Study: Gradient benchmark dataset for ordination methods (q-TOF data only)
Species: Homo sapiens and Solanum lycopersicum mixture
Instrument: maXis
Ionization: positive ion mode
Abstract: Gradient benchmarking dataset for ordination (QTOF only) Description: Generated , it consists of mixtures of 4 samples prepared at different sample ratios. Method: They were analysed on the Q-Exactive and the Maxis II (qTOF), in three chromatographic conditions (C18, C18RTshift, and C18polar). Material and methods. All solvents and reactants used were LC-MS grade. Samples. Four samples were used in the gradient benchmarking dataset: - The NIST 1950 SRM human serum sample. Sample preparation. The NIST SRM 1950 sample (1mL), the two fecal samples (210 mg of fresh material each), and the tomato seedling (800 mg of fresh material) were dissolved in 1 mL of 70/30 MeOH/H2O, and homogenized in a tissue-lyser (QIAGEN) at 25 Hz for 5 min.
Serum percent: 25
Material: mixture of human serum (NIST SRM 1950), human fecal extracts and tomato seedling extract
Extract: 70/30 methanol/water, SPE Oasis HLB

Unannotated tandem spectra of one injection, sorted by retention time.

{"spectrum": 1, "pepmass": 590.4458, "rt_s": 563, "msms": [[87.0415,4],[95.0831,7],[98.9724,10],[107.0838,5],[109.1000,9],[113.0572,6],[116.9826,4],[121.0995,6],[135.1133,5],[153.0081,5],[189.1200,11],[198.1260,13],[201.0054,8],[210.1252,100],[219.0160,20],[219.1315,56],[237.0257,5],[285.2580,4],[303.2667,9],[321.2745,37],[322.2790,10],[334.2374,7],[335.2240,8],[348.2496,5],[353.2347,4],[359.2223,90],[360.2263,17],[363.2118,8],[377.2334,85],[378.2375,22],[400.2708,39],[400.7705,21],[401.2325,51],[402.2382,15],[419.2431,29],[420.2451,8]]}

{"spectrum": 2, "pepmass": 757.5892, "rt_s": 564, "msms": [[377.2626,24],[378.2658,6],[403.2782,100],[404.2821,26],[405.2843,3]]}

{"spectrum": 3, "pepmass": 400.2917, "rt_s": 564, "msms": [[91.0525,7],[93.0680,13],[95.0848,22],[98.9722,24],[105.0688,10],[107.0830,18],[109.1015,21],[113.0570,18],[116.9844,14],[119.0849,14],[123.1147,12],[125.0163,9],[131.0856,11],[133.0977,11],[135.1123,18],[147.1152,9],[153.0060,15],[159.1143,10],[161.1328,8],[163.1374,8],[173.1314,8],[177.0047,7],[180.1130,7],[189.1177,12],[210.1303,10],[219.0167,14],[303.2666,20],[321.2765,60],[322.2829,10],[335.2204,30],[336.2303,8],[359.2235,100],[360.2278,20],[377.2322,89],[378.2392,13],[379.2299,8]]}

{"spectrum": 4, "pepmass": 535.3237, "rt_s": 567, "msms": [[210.1237,40],[215.1068,43],[217.1346,37],[257.0709,40],[311.2158,100],[468.2809,40],[533.3344,39],[533.3673,80]]}

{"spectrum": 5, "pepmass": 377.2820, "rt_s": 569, "msms": [[87.0448,4],[93.0696,3],[95.0482,16],[96.0865,3],[113.0570,100],[114.0603,3],[115.0642,5],[125.0195,25],[135.1122,4],[140.9888,4],[147.1169,5],[199.0220,3],[227.0157,3],[277.2459,5],[295.2586,32],[296.2643,20],[351.2198,11],[369.2270,7],[370.2341,8]]}

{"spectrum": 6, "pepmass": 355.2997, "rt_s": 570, "msms": [[95.0476,52],[96.0518,3],[105.0687,4],[109.0639,4],[113.0580,100],[114.0604,5],[133.1003,3],[277.2515,39],[278.2538,8],[295.2604,18]]}

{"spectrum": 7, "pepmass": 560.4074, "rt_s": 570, "msms": [[95.0482,7],[113.0580,17],[167.0370,3],[169.0159,4],[173.0084,10],[175.0031,5],[181.0499,4],[183.0291,9],[185.0247,4],[185.0438,4],[187.0256,10],[189.0201,3],[195.0647,5],[197.0456,20],[199.0397,8],[201.0401,8],[209.0830,11],[211.0757,5],[253.2510,3],[277.2508,100],[278.2540,24],[295.2608,26],[296.2659,5],[309.1708,9],[367.1918,4],[383.1997,4],[385.2038,5],[387.2016,4],[399.1999,4],[411.2005,10],[413.1983,4],[429.2115,3]]}

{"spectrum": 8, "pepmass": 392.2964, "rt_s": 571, "msms": [[108.0427,16],[110.0583,10],[136.0378,100],[137.0422,8],[138.0478,3],[154.0491,14],[239.2364,4],[348.2901,3],[374.2649,12],[375.2690,3]]}

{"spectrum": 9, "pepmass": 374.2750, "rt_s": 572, "msms": [[79.0503,6],[95.0485,16],[96.0495,9],[98.9753,24],[103.0198,7],[105.0683,7],[107.0823,16],[109.0663,13],[109.0994,8],[113.0578,100],[116.9847,9],[117.0697,6],[121.0983,6],[125.0200,18],[131.0825,16],[134.9935,10],[145.0996,6],[149.1305,10],[158.9893,6],[177.0068,14],[191.0257,16],[206.1207,6],[219.0095,14],[219.2127,7],[253.1206,10],[261.1787,6],[271.2440,7],[277.2511,29],[278.2500,6],[295.2603,40],[317.2425,6],[333.2124,11],[351.2202,45],[352.2232,11],[369.2271,35],[370.2267,17]]}

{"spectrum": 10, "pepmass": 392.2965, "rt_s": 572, "msms": [[95.0840,3],[108.0430,17],[110.0580,8],[136.0376,100],[137.0411,6],[138.0538,4],[154.0482,9],[164.0323,4],[239.2339,4],[348.2878,4],[374.2663,16]]}

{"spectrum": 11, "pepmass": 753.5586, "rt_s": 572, "msms": [[377.2633,100],[378.2670,22],[399.2477,65],[400.2505,16],[403.2787,4]]}

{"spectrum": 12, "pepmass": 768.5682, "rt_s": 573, "msms": [[136.0373,6],[374.2627,8],[377.2626,49],[378.2648,10],[392.2758,100],[393.2792,21],[415.2790,3]]}

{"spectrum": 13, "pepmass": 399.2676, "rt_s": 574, "msms": [[113.0629,47],[115.9619,79],[133.9767,100],[150.9554,53],[176.9851,72],[271.9293,42],[299.9713,38],[318.3061,38],[351.9532,44]]}

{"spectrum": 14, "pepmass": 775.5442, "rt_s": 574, "msms": [[392.2749,6],[395.2705,13],[396.2772,3],[399.2471,100],[400.2501,26],[401.2538,4],[403.2790,33]]}

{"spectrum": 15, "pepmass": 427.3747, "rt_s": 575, "msms": [[105.0680,16],[107.0841,19],[109.1001,22],[119.0843,25],[121.0974,21],[131.0848,13],[133.1013,27],[135.1156,17],[145.0996,25],[147.1160,41],[149.1315,17],[159.1158,33],[161.1311,41],[163.1483,19],[173.1334,24],[175.1473,55],[176.1501,13],[177.1629,41],[187.1466,42],[189.1623,47],[190.1640,11],[193.1593,8],[199.1459,11],[201.1616,100],[203.1777,40],[207.1718,10],[213.1620,12],[215.1784,67],[216.1824,12],[229.1932,14],[241.1941,9],[243.2070,11],[255.2051,10],[269.2249,8],[409.3419,38],[410.3467,20]]}

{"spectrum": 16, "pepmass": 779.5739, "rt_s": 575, "msms": [[395.2728,6],[396.2771,4],[399.2466,46],[400.2544,14],[401.2627,4],[403.2774,100],[404.2826,22],[405.2958,5]]}

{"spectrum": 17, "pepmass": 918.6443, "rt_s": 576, "msms": [[227.1417,4],[236.0897,5],[319.2404,4],[337.2513,29],[338.2538,6],[357.2764,4],[490.2915,100],[491.2955,29],[492.3011,7],[508.3045,9],[509.3068,3],[526.3184,8]]}

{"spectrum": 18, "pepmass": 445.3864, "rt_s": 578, "msms": [[93.0681,4],[109.1007,4],[135.0798,3],[137.0931,6],[139.0743,5],[145.0993,3],[149.0952,32],[150.0974,5],[151.0763,10],[163.1091,8],[165.0894,100],[166.0919,18],[175.1087,8],[177.0908,21],[179.1058,4],[189.0894,5],[189.1258,6],[191.1061,29],[199.1102,4],[201.1249,4],[203.1043,19],[203.1413,6],[204.1095,5],[205.1184,25],[206.1206,3],[215.1439,5],[216.1112,6],[217.1200,5],[218.1260,3],[219.1370,13],[231.1350,10],[233.1497,4],[289.2137,4],[429.3453,5]]}

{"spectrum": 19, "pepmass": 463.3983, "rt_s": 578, "msms": [[137.0944,4],[149.0947,12],[163.1106,9],[165.0891,100],[166.0920,9],[175.1094,5],[177.0894,14],[179.1044,3],[187.1103,4],[189.0894,6],[189.1249,4],[191.1045,19],[201.1268,3],[203.1053,15],[203.1406,5],[205.1210,30],[206.1259,4],[217.1196,5],[219.1373,11],[231.1364,9],[345.2771,3],[427.3538,13],[428.3590,5]]}

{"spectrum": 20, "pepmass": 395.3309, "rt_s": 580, "msms": [[93.0698,35],[120.0867,36],[136.0360,100],[184.0718,36],[195.0984,41],[307.2635,38],[393.2877,38]]}

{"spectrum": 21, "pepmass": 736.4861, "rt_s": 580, "msms": [[130.0505,5],[144.0079,5],[162.0204,31],[165.0902,61],[166.0900,5],[179.0473,77],[180.0499,5],[181.0452,4],[233.0581,33],[245.0594,3],[308.0892,100],[309.0916,12],[310.0821,6],[428.3663,4],[429.3665,4]]}

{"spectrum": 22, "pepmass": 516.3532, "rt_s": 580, "msms": [[132.0417,7],[134.0594,31],[160.0381,44],[161.0395,5],[178.0487,100],[179.0525,11],[196.0597,15],[238.0700,45],[239.0763,6]]}

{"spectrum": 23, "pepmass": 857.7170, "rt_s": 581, "msms": [[126.0215,5],[341.2816,5],[395.3115,30],[396.3056,5],[466.2958,17],[467.3036,3],[485.3568,100],[486.3584,38],[487.3578,5]]}

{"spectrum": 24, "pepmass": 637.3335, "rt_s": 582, "msms": [[147.1154,11],[239.0471,4],[337.0231,38],[338.0267,4],[393.0838,54],[394.0891,9],[469.1153,7],[525.1760,48],[526.1774,11],[581.2385,100],[582.2433,38],[583.2491,5]]}

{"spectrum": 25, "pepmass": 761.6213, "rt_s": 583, "msms": [[184.0722,8],[381.2944,49],[382.2979,12],[403.2789,100],[404.2823,24],[405.2860,4]]}

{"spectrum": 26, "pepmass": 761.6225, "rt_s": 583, "msms": [[184.0709,5],[381.2953,45],[382.2992,9],[403.2787,100],[404.2830,24],[405.2856,4]]}

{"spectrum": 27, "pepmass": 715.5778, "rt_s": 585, "msms": [[335.2543,100],[336.2587,19],[337.2571,3],[339.2869,4],[403.2807,30],[404.2834,8]]}

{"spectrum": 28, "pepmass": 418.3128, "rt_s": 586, "msms": [[93.0701,8],[107.0856,9],[108.0237,7],[108.0413,12],[110.0570,7],[111.1168,9],[121.0987,19],[135.1156,18],[136.0380,100],[137.0430,26],[152.0349,46],[154.0489,38],[161.1332,10],[180.0275,15],[191.1752,8],[204.0646,8],[206.0777,9],[206.1227,7],[208.0608,8],[218.0804,9],[222.0846,9],[223.0780,9],[232.0986,17],[234.1060,8],[236.0961,22],[246.1161,9],[250.1041,10],[260.1190,8],[264.1234,11],[265.2449,9],[274.1460,7],[306.1668,14],[316.1894,9],[320.1862,12],[331.2059,8],[400.2820,16]]}

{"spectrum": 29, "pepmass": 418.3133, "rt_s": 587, "msms": [[95.0836,5],[97.1011,4],[108.0432,12],[109.1013,6],[110.0591,7],[121.0985,5],[134.0226,5],[135.1158,6],[136.0377,100],[137.0415,7],[138.0523,5],[152.0329,38],[153.0371,4],[154.0480,23],[164.0317,4],[180.0276,9],[190.0506,3],[204.0658,11],[208.0569,4],[218.0795,10],[222.0756,8],[232.0940,13],[234.1124,5],[236.0912,9],[246.1124,8],[250.1080,9],[260.1260,7],[264.1226,7],[265.2513,3],[274.1411,4],[278.1356,8],[288.1554,4],[292.1511,5],[306.1701,5],[348.2181,3],[400.2801,11]]}

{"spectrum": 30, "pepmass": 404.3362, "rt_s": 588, "msms": [[113.0567,18],[120.0072,5],[120.0788,100],[125.0161,11],[125.0947,5],[149.0639,6],[166.0856,15],[321.2798,9],[340.9852,5],[375.9623,5],[402.3175,5]]}
